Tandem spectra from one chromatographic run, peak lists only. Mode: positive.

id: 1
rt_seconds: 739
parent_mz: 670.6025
mz_array: [634.879, 558.375, 446.255, 430.914, 425.323, 362.922, 334.118, 232.927, 226.949, 158.961]
intensity_array: [27, 39, 26, 31, 21, 66, 24, 21, 100, 28]

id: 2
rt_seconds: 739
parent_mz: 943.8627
mz_array: [941.708, 940.661, 940.539, 839.330, 831.588, 503.238, 498.907, 430.914, 362.924, 226.948]
intensity_array: [27, 33, 21, 21, 33, 21, 24, 38, 40, 100]

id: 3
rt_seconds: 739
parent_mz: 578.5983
mz_array: [576.889, 576.512, 576.428, 575.508, 575.425, 563.387, 351.179, 282.323, 140.956, 123.120]
intensity_array: [9, 28, 54, 45, 100, 11, 12, 9, 10, 9]

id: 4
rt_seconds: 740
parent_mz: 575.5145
mz_array: [575.512, 573.577, 573.525, 573.387, 463.300, 463.249, 374.293, 352.180, 226.949, 149.068]
intensity_array: [100, 9, 8, 14, 40, 7, 7, 8, 21, 7]

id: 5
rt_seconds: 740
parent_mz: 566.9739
mz_array: [564.604, 469.368, 431.925, 430.914, 362.926, 296.277, 294.941, 226.950, 217.753, 158.962]
intensity_array: [9, 9, 11, 42, 67, 8, 46, 100, 9, 73]

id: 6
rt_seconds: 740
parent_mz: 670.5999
mz_array: [668.558, 559.383, 558.376, 446.245, 431.919, 430.913, 362.928, 334.120, 226.949, 158.960]
intensity_array: [31, 51, 91, 40, 26, 38, 49, 48, 100, 35]

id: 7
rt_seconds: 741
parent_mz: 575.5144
mz_array: [575.510, 573.404, 465.316, 464.308, 463.305, 397.490, 352.184, 351.177, 298.296, 226.955]
intensity_array: [100, 13, 9, 18, 38, 8, 10, 20, 9, 11]

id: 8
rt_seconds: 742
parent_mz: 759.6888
mz_array: [757.543, 757.026, 756.622, 756.520, 749.527, 648.451, 647.442, 624.851, 263.131, 158.963]
intensity_array: [62, 100, 25, 47, 22, 35, 35, 25, 21, 37]

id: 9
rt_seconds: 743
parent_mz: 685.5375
mz_array: [619.451, 466.548, 461.327, 458.766, 422.884, 412.929, 412.343, 295.196, 263.128, 189.052]
intensity_array: [76, 78, 74, 100, 96, 94, 86, 78, 90, 88]

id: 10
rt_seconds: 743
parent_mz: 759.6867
mz_array: [758.021, 757.597, 757.535, 757.024, 756.533, 648.446, 647.459, 535.324, 326.961, 299.066]
intensity_array: [23, 22, 33, 67, 100, 18, 34, 21, 21, 22]

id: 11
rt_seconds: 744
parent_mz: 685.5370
mz_array: [683.435, 618.499, 523.584, 462.318, 438.494, 437.245, 392.280, 383.805, 362.925, 279.273]
intensity_array: [100, 82, 62, 63, 69, 63, 58, 68, 70, 66]

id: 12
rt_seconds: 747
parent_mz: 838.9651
mz_array: [770.849, 702.864, 634.879, 567.894, 566.891, 498.901, 430.909, 227.960, 226.950, 158.963]
intensity_array: [22, 57, 17, 13, 22, 20, 35, 9, 100, 16]

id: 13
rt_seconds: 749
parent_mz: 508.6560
mz_array: [506.562, 506.525, 505.520, 474.790, 407.130, 301.825, 270.316, 256.304, 170.185, 158.965]
intensity_array: [70, 75, 82, 56, 52, 56, 92, 87, 73, 100]

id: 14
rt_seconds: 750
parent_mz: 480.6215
mz_array: [305.168, 284.332, 276.934, 274.149, 229.272, 228.962]
intensity_array: [95, 98, 95, 100, 81, 88]

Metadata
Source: Cyanobacteria
MS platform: maXis
Preparation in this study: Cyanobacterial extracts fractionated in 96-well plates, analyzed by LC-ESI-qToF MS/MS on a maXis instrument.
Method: LC-ESI-qToF MS/MS, maXis
Title: Cyanobacteria
